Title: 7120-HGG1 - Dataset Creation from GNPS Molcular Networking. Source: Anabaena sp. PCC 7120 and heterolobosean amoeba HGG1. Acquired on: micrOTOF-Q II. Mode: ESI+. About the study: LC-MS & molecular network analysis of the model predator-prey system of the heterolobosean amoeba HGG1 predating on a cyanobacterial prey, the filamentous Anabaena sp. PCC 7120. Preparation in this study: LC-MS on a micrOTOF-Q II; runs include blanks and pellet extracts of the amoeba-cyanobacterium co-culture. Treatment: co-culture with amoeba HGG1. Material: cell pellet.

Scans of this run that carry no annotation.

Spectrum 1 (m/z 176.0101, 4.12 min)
moz <- c(95.0108, 101.0042, 104.0171, 107.0024, 116.0076, 117.0040, 118.0022, 125.0139, 126.0139, 146.0086)
int <- c(15, 24, 10, 12, 100, 10, 11, 82, 5, 25)

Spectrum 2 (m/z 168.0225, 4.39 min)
moz <- c(100.0031, 101.0086, 101.9991, 108.0186, 109.0171, 110.0112, 117.0244, 131.0083, 138.0208, 139.0198)
int <- c(18, 15, 8, 100, 31, 10, 10, 11, 72, 23)

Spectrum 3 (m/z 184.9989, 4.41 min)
moz <- c(114.9894, 122.9982, 123.9936, 124.9926, 132.9977, 134.9217, 144.9922, 152.9331, 153.9917, 168.9617)
int <- c(15, 11, 100, 23, 15, 26, 45, 17, 20, 15)

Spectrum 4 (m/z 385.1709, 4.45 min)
moz <- c(156.0371, 192.0501, 193.1205, 230.9535, 237.0665, 308.9290, 311.0635, 346.1639, 346.6652, 347.1667)
int <- c(31, 6, 6, 8, 6, 6, 8, 100, 24, 8)

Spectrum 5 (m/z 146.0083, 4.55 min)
moz <- c(86.0038, 95.0066, 104.0166, 116.0071, 116.9834, 123.9946, 125.0128, 126.0104, 134.9236, 146.0084)
int <- c(8, 9, 29, 50, 9, 100, 57, 10, 15, 12)

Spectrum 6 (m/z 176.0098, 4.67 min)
moz <- c(95.0107, 101.0052, 104.0156, 107.0031, 116.0081, 117.0062, 118.0031, 125.0142, 126.0127, 146.0086)
int <- c(20, 32, 7, 15, 100, 6, 7, 87, 12, 32)

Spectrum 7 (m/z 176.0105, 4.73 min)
moz <- c(95.0102, 101.0046, 104.0147, 107.0022, 116.0083, 117.0053, 118.0029, 125.0131, 126.0102, 146.0078)
int <- c(19, 35, 8, 13, 100, 10, 9, 87, 10, 28)

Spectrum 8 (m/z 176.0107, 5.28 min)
moz <- c(95.0103, 101.0045, 104.0146, 107.0032, 116.0076, 117.0053, 118.0045, 125.0139, 137.0309, 146.0077)
int <- c(22, 43, 8, 13, 100, 7, 7, 78, 5, 23)

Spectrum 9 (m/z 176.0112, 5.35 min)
moz <- c(95.0121, 101.0053, 104.0180, 107.0037, 116.0074, 117.0050, 125.0136, 126.0106, 146.0086, 147.0075)
int <- c(15, 62, 14, 14, 100, 7, 78, 10, 18, 7)

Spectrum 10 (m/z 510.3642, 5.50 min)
moz <- c(195.0109, 239.2362, 240.2399, 313.2710, 314.2793, 331.2855, 332.2862, 383.2755, 401.2847, 402.2935)
int <- c(18, 96, 22, 100, 27, 100, 29, 13, 54, 12)

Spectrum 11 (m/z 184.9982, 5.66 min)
moz <- c(114.9880, 123.9936, 124.9908, 133.9975, 134.9955, 144.9927, 153.9650, 154.9946, 163.9543, 169.9532)
int <- c(36, 100, 23, 20, 22, 18, 48, 32, 16, 17)

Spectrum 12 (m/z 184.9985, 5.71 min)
moz <- c(114.9888, 115.9850, 123.9945, 124.9931, 134.0003, 134.9222, 144.9900, 153.9619, 154.9969, 155.9631)
int <- c(55, 30, 100, 52, 39, 24, 30, 63, 79, 42)

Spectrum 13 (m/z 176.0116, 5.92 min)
moz <- c(95.0107, 101.0048, 104.0175, 107.0011, 116.0088, 117.0045, 118.0105, 125.0141, 146.0074, 147.0081)
int <- c(24, 100, 13, 7, 88, 10, 9, 92, 24, 9)

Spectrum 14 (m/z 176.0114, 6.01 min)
moz <- c(95.0099, 101.0056, 107.0040, 116.0080, 117.0070, 125.0143, 126.0097, 129.0129, 137.0055, 146.0078)
int <- c(17, 99, 13, 96, 12, 100, 11, 8, 8, 28)

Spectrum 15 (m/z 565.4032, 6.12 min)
moz <- c(133.0689, 191.1447, 203.1446, 205.1594, 217.1649, 269.1934, 283.2053, 473.3385, 474.3443, 565.4037)
int <- c(8, 18, 16, 30, 7, 11, 7, 38, 14, 100)

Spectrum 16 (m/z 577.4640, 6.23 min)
moz <- c(95.0880, 97.1037, 111.1191, 123.1198, 125.1382, 137.1343, 361.3842, 379.3943, 380.3992, 415.4147)
int <- c(21, 39, 34, 16, 15, 17, 31, 100, 28, 70)

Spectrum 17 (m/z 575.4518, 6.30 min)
moz <- c(95.0868, 109.1034, 111.0892, 123.1202, 333.3499, 359.3666, 377.3786, 395.3885, 396.3911, 413.3997)
int <- c(10, 11, 7, 6, 6, 15, 26, 100, 27, 14)

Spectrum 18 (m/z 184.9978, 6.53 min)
moz <- c(124.9924, 133.9986, 135.0005, 136.9245, 145.9935, 153.9612, 154.9958, 155.9862, 163.9560, 168.9775)
int <- c(20, 54, 20, 12, 13, 76, 100, 38, 21, 18)

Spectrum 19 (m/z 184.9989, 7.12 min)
moz <- c(124.9934, 125.9938, 133.9988, 134.9953, 138.9197, 145.9894, 153.9597, 154.9938, 155.9629, 156.9480)
int <- c(28, 16, 76, 27, 15, 16, 96, 100, 34, 15)

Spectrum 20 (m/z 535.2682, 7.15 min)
moz <- c(179.0610, 461.2228, 507.2639, 508.2809, 522.2803, 533.2542, 535.2659)
int <- c(6, 4, 10, 7, 6, 20, 100)

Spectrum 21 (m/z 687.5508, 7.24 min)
moz <- c(144.0657, 338.2682, 350.2725, 398.2870, 399.3187, 417.3295, 418.3297, 435.3425, 459.3436, 671.5571)
int <- c(26, 26, 17, 16, 28, 100, 22, 25, 44, 73)

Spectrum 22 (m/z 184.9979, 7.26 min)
moz <- c(124.9961, 125.9931, 134.0016, 134.9995, 137.9293, 151.9464, 153.9621, 154.9937, 155.9849, 170.9663)
int <- c(52, 26, 53, 27, 26, 27, 99, 100, 31, 27)

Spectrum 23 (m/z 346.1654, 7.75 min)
moz <- c(95.0862, 109.1023, 123.1195, 137.1342, 167.9946, 168.9961, 169.9941, 208.0242, 234.0428, 346.1633)
int <- c(5, 13, 15, 7, 73, 6, 5, 19, 5, 100)

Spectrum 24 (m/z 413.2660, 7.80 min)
moz <- c(79.0223, 133.1067, 135.1215, 191.1875, 303.2975, 321.3244, 333.1354, 338.3358, 397.3485)
int <- c(18, 5, 9, 5, 8, 7, 5, 100, 10)

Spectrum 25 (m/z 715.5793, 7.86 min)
moz <- c(126.0567, 144.0682, 348.2819, 366.2996, 367.3001, 378.3051, 408.3106, 426.3241, 427.3120, 697.5809)
int <- c(37, 100, 28, 57, 29, 47, 29, 51, 20, 22)

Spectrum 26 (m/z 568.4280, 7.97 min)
moz <- c(119.0879, 147.1163, 185.1297, 191.1433, 197.1333, 203.1441, 209.1331, 211.1458, 215.1464, 566.4034)
int <- c(66, 33, 33, 30, 45, 77, 31, 29, 30, 100)

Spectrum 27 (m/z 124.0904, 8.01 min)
moz <- c(83.0620, 84.0465, 107.0612, 124.0885)
int <- c(11, 5, 6, 100)

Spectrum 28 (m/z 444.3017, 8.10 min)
moz <- c(119.0867, 131.0857, 145.1012, 157.1020, 159.1130, 171.1168, 183.1156, 197.1325, 352.2352, 444.2965)
int <- c(47, 49, 81, 93, 45, 70, 54, 56, 77, 100)

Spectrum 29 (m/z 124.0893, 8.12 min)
moz <- c(83.0617, 107.0582, 124.0881)
int <- c(4, 2, 100)

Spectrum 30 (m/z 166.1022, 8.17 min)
moz <- c(107.0618, 110.0633, 123.0841, 124.0869, 125.0937, 126.0996, 149.0894, 166.1010)
int <- c(15, 6, 6, 100, 11, 7, 9, 13)

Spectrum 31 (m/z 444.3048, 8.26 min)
moz <- c(119.0865, 133.1001, 143.0849, 145.1015, 157.1019, 159.1150, 183.1165, 185.1286, 197.1318, 354.2539)
int <- c(32, 41, 37, 100, 66, 44, 45, 39, 61, 37)

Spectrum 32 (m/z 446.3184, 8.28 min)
moz <- c(119.0867, 145.1020, 157.1029, 159.1179, 171.1172, 185.1283, 195.1151, 197.1324, 354.2518, 446.3157)
int <- c(37, 100, 60, 27, 37, 27, 28, 38, 44, 95)

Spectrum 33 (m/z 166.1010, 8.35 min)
moz <- c(83.0543, 95.0482, 124.0873, 125.0821, 148.0880, 150.0726, 166.1025)
int <- c(6, 8, 100, 5, 13, 6, 17)

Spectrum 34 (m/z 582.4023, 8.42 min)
moz <- c(119.0935, 133.0691, 165.1270, 166.1316, 173.1360, 177.1283, 191.1466, 203.1429, 205.1588, 249.1601)
int <- c(11, 14, 100, 12, 11, 20, 16, 26, 16, 11)

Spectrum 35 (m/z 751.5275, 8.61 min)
moz <- c(239.2323, 329.2675, 382.2701, 749.5082, 751.5266)
int <- c(3, 3, 2, 5, 100)

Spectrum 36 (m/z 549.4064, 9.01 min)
moz <- c(121.1025, 147.1174, 159.1177, 185.1331, 203.1459, 209.1350, 223.1482, 283.2070, 458.3491, 549.4078)
int <- c(42, 37, 34, 34, 56, 49, 34, 42, 34, 100)

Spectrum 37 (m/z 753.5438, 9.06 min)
moz <- c(239.2343, 402.2922, 751.5325, 753.5485)
int <- c(3, 7, 10, 100)

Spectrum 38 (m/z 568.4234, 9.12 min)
moz <- c(107.0889, 109.1021, 119.0888, 121.1049, 133.1028, 145.1039, 165.1301, 197.1359, 444.3755, 568.4280)
int <- c(17, 17, 34, 23, 16, 20, 16, 17, 28, 100)

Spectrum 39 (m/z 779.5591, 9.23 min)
moz <- c(115.0907, 313.2760, 314.2874, 340.2946, 432.2284, 497.3095, 498.3211, 523.3196, 777.5673, 779.5651)
int <- c(8, 12, 13, 8, 5, 13, 7, 6, 8, 100)

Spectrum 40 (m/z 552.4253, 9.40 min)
moz <- c(107.0887, 119.0900, 145.1044, 147.1242, 157.1061, 159.1177, 171.1177, 173.1347, 177.1686, 197.1377)
int <- c(72, 89, 81, 71, 91, 91, 96, 88, 70, 100)

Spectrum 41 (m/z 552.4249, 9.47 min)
moz <- c(119.0896, 147.1202, 157.1038, 177.1620, 205.1633, 206.1647, 336.2487, 459.3659, 460.3695, 472.3745)
int <- c(18, 20, 19, 15, 100, 21, 22, 48, 17, 26)

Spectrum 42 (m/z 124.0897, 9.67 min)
moz <- c(83.0662, 106.0673, 107.0660, 124.0919)
int <- c(6, 3, 10, 100)

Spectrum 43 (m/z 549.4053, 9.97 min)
moz <- c(123.1184, 151.1126, 217.1568, 218.1620, 257.1888, 281.1880, 283.2047, 457.3368, 458.3447, 549.4009)
int <- c(38, 100, 68, 15, 19, 9, 40, 9, 17, 35)

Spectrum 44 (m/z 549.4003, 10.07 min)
moz <- c(123.1180, 151.1115, 209.1319, 217.1573, 257.1821, 283.2029, 347.2337, 457.3318, 458.3428, 549.3943)
int <- c(64, 100, 15, 86, 33, 46, 17, 14, 29, 42)

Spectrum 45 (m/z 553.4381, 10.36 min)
moz <- c(109.0993, 119.0849, 121.0990, 123.1138, 133.0989, 149.1260, 159.1118, 177.1588, 203.1747, 461.3645)
int <- c(49, 66, 100, 55, 83, 51, 71, 51, 68, 46)

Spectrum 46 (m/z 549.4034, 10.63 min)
moz <- c(119.0810, 121.0653, 135.0724, 161.0892, 162.0938, 175.1398, 217.1483, 283.1910, 377.3001, 458.3309)
int <- c(8, 7, 8, 100, 8, 9, 17, 14, 5, 10)

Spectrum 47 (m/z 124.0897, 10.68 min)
moz <- c(83.0591, 107.0574, 108.0619)
int <- c(100, 95, 70)

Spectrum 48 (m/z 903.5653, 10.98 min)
moz <- c(503.2287, 537.2375, 538.2427, 565.2310, 566.2293, 581.2580, 607.2384, 624.2375, 625.2509, 626.2537)
int <- c(13, 19, 32, 24, 14, 16, 14, 15, 100, 51)

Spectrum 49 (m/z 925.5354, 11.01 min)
moz <- c(499.2328, 515.2277, 521.2391, 571.2136, 587.2089, 588.2183, 603.2357, 647.2272, 799.5353, 800.5312)
int <- c(31, 48, 79, 86, 24, 24, 48, 39, 100, 56)

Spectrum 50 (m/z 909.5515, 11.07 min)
moz <- c(537.2182, 555.2300, 556.2318, 581.2090, 587.2574, 613.2360, 631.2447, 632.2482, 633.2526, 909.5429)
int <- c(15, 17, 8, 10, 11, 15, 100, 31, 8, 32)

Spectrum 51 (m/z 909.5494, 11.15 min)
moz <- c(537.2266, 555.2433, 581.2112, 587.2667, 588.2667, 613.2347, 614.2430, 631.2524, 632.2574, 909.5559)
int <- c(31, 15, 13, 12, 9, 22, 12, 100, 45, 44)

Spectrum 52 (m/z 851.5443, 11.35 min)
moz <- c(511.2424, 512.2527, 537.2267, 538.2379, 555.2414, 556.2414, 557.2427, 573.2528, 574.2504, 851.5504)
int <- c(6, 4, 15, 4, 100, 31, 9, 27, 16, 28)

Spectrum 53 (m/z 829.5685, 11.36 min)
moz <- c(510.9424, 533.2587, 549.2633, 550.2640, 551.2690, 552.2767, 553.2883, 829.5724)
int <- c(5, 14, 3, 21, 100, 26, 5, 46)

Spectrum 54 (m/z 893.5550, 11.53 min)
moz <- c(369.3537, 538.2360, 539.2313, 540.2388, 541.2429, 583.2271, 614.2504, 615.2546, 616.2551, 893.5475)
int <- c(3, 2, 100, 31, 10, 3, 6, 22, 6, 13)

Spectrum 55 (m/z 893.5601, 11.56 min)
moz <- c(539.2302, 540.2357, 541.2411, 542.2404, 565.8759, 583.2084, 614.2434, 615.2518, 616.2458, 617.2567)
int <- c(100, 34, 5, 3, 3, 2, 2, 12, 8, 2)

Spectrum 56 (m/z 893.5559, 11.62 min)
moz <- c(538.2140, 539.2246, 540.2311, 541.2347, 583.2107, 584.2125, 614.2378, 615.2386, 616.2450, 617.2391)
int <- c(2, 100, 40, 7, 3, 2, 5, 26, 9, 2)

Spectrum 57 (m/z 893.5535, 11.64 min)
moz <- c(538.2142, 539.2197, 540.2240, 541.2259, 583.2063, 584.2137, 614.2310, 615.2360, 616.2360, 617.2504)
int <- c(2, 100, 33, 6, 3, 2, 5, 24, 9, 1)

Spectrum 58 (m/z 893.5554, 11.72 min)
moz <- c(538.2209, 539.2150, 540.2213, 541.2239, 555.2090, 570.2344, 583.2106, 614.2251, 615.2302, 616.2347)
int <- c(3, 100, 32, 7, 2, 1, 3, 5, 20, 8)

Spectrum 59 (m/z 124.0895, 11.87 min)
moz <- c(83.0593, 106.0596, 107.0598)
int <- c(73, 37, 100)

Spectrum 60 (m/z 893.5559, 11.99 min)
moz <- c(539.2191, 540.2242, 541.2239, 542.2184, 583.2089, 584.2169, 614.2360, 615.2368, 616.2386, 617.2449)
int <- c(100, 33, 7, 2, 6, 3, 3, 44, 19, 3)
